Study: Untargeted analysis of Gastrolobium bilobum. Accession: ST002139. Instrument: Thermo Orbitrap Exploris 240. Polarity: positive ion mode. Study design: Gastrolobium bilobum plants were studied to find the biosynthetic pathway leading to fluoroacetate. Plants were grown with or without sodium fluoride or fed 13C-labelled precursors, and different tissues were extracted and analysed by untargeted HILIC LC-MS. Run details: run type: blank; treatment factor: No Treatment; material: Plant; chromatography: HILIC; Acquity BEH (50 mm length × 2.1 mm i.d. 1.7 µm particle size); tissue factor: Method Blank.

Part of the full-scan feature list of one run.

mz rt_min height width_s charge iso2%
198.1127 1.59 4.4e5 1 2 -
98.0964 1.59 2.8e5 24 - -
164.1280 1.59 1.4e5 1 - -
103.1248 1.59 5.6e4 1 - -
113.1072 1.60 1.1e6 3 - -
115.1229 1.60 1.0e6 2 - -
88.0756 1.60 9.5e5 2 - -
199.1111 1.60 1.6e5 1 - -
104.1069 1.60 1.0e5 1 - -
284.2068 1.60 9.7e4 2 - -
208.1215 1.60 6.9e4 4 - -
90.9766 1.60 6.5e4 1 - -
140.1264 1.60 6.5e4 2 - -
144.1131 1.60 5.5e4 1 - -
227.0285 1.60 1.5e5 5 - -
52.0182 1.60 5.5e4 2 - -
348.2142 1.60 5.3e4 1 - -
101.0709 1.60 5.7e4 1 - -
210.1965 1.60 8.5e5 35 - -
254.1073 1.60 7.9e4 1 - -
56.0496 1.61 1.8e6 1 - -
83.0603 1.61 1.8e6 1 - -
64.0158 1.61 9.4e5 1 - -
150.1124 1.61 3.3e5 3 - -
89.1154 1.61 8.2e4 2 - -
183.1623 1.61 6.8e4 4 - -
189.1134 1.61 9.1e4 7 - -
60.0556 1.61 1.8e6 1 - -
168.1576 1.61 2.7e5 34 - -
116.1262 1.61 9.8e4 3 - -
226.9515 1.61 5.7e4 1 - -
89.0790 1.61 9.3e4 1 - -
79.9897 1.61 7.6e4 3 - -
95.0603 1.61 1.6e6 2 - -
118.0862 1.61 1.4e6 2 - -
100.1120 1.61 1.4e6 3 - -
55.0416 1.61 1.2e6 1 1 -
75.0553 1.61 1.1e5 1 - -
201.1597 1.61 6.7e4 2 - -
130.0974 1.62 5.0e4 1 - -
289.2378 1.62 4.9e4 1 - -
306.2037 1.62 9.3e4 1 - -
330.2034 1.62 9.0e4 2 - -
319.1663 1.62 8.1e4 2 - -
204.1705 1.62 9.6e4 1 - -
267.1837 1.62 6.2e4 2 - -
175.1311 1.62 6.2e4 2 - -
184.1808 1.62 1.4e6 36 - -
211.1997 1.62 1.5e5 2 - -
56.0495 1.63 2.1e6 2 - -
83.0603 1.63 1.8e6 1 - -
82.0525 1.63 9.4e5 1 - -
88.0756 1.63 9.1e5 2 - -
86.0964 1.63 1.7e5 2 - -
206.1175 1.63 1.5e5 1 - -
254.1072 1.63 6.7e4 1 - -
60.0556 1.63 1.2e6 1 - -
120.0556 1.63 7.3e4 5 - -
60.0637 1.63 1.6e6 2 - -
182.1651 1.63 1.5e6 33 - -
242.2590 1.63 1.6e5 30 - -
64.0158 1.63 1.1e6 2 - -
58.0652 1.63 1.7e5 16 - -
133.0794 1.63 5.3e4 1 - -
75.1025 1.64 2.0e5 2 - -
306.2033 1.64 7.5e4 1 - -
159.1491 1.64 6.7e4 4 - -
56.0495 1.64 1.9e6 1 - -
80.0369 1.64 1.7e6 1 - -
60.0557 1.64 1.1e6 7 - -
82.0525 1.64 8.7e5 1 - -
171.1808 1.64 7.8e4 4 - -
169.1736 1.64 4.9e4 1 - -
83.0603 1.64 1.8e6 1 - -
55.0416 1.64 1.1e6 1 - -
88.1120 1.64 1.0e6 4 - -
223.9884 1.64 6.0e4 1 - -
95.0603 1.65 1.3e6 1 - -
197.2012 1.65 1.9e5 16 - -
246.2427 1.65 9.4e4 7 - -
334.2951 1.65 6.7e4 2 - -
298.1859 1.65 9.0e4 4 - -
88.1120 1.65 1.0e6 3 - -
80.0369 1.65 1.4e6 1 - -
88.0756 1.65 1.0e6 2 1 -
293.1163 1.65 9.2e4 2 - -
116.1263 1.65 9.1e4 2 - -
83.0603 1.66 1.6e6 1 - -
64.0158 1.66 1.3e6 2 - -
202.1801 1.66 6.0e4 1 - -
348.2144 1.66 4.6e4 1 - -
143.1542 1.66 1.4e6 4 - -
141.1386 1.66 5.7e5 35 - -
60.0574 1.66 5.2e5 8 - -
480.3533 1.66 6.4e4 3 - -
289.2372 1.66 5.7e4 2 - -
118.0862 1.66 1.6e6 3 - -
124.0868 1.66 8.3e5 1 - -
184.1081 1.66 1.2e5 1 - -
167.1496 1.66 8.3e4 3 - -
